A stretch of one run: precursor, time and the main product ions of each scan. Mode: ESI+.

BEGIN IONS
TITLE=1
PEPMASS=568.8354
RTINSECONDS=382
230.113 999
568.836 238
70.066 184
226.118 157
468.245 102
213.087 78
339.202 73
129.102 63
133.061 46
86.097 46
228.170 40
329.181 36
72.081 30
END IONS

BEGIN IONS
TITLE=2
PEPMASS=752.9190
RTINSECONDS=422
215.139 999
653.363 412
752.923 355
340.163 271
226.119 196
70.066 189
453.247 165
316.188 120
229.155 95
344.185 78
751.373 71
173.130 61
101.071 40
211.146 35
END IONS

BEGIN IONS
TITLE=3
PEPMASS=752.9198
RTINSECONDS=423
215.139 999
653.362 469
752.922 378
340.162 318
453.247 211
226.119 181
70.066 154
316.187 131
425.252 72
638.350 63
230.115 62
173.129 58
357.189 51
308.199 42
END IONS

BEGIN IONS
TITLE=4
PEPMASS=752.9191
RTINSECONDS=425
215.139 999
653.361 457
340.162 338
752.921 323
453.245 208
226.119 179
70.066 156
316.188 126
425.250 75
638.351 70
173.129 53
308.197 52
409.245 49
230.113 49
END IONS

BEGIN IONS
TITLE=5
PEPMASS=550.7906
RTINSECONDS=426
230.113 999
70.066 409
136.076 170
183.149 160
337.224 133
217.133 126
550.791 99
245.127 96
419.724 65
365.220 60
86.097 49
116.072 45
END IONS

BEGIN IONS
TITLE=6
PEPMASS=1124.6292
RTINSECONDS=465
1124.632 999
583.323 420
926.496 295
781.460 157
455.264 138
344.182 111
342.181 103
472.240 76
653.402 51
454.229 48
682.393 44
555.331 39
456.268 34
486.271 29
END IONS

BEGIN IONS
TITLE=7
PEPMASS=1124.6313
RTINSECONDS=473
1124.632 999
926.495 287
583.324 200
344.182 111
781.459 101
455.265 82
342.181 78
472.242 38
244.128 34
199.145 23
296.198 18
END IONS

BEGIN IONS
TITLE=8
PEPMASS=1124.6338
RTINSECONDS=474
1124.634 999
926.495 341
583.325 185
344.181 108
781.462 100
244.129 48
199.145 33
END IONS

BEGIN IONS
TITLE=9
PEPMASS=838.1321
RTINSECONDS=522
245.114 999
838.133 388
70.066 110
342.181 61
226.118 45
END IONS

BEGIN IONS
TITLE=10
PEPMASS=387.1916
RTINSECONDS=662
175.016 999
331.131 432
387.194 348
83.050 103
101.061 43
END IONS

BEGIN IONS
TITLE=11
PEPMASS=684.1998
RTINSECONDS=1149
684.201 999
73.047 854
359.028 614
429.088 558
221.085 543
341.017 539
149.045 409
355.070 408
225.043 369
147.066 364
239.095 337
285.009 267
299.062 236
281.051 235
END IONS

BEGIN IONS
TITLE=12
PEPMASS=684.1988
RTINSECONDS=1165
684.202 999
73.047 885
359.028 580
429.089 579
221.084 579
341.018 567
149.045 465
355.069 413
147.066 403
239.095 386
225.043 334
207.033 306
281.051 245
299.061 228
END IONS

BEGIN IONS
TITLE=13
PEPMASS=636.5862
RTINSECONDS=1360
283.264 999
309.279 769
636.593 548
END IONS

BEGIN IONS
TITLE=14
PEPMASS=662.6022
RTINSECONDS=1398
309.280 999
662.608 419
END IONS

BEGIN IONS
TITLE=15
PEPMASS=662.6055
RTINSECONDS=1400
309.280 999
662.609 380
END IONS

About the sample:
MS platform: impact II
This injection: run type: medium control; medium: seawater medium B
Data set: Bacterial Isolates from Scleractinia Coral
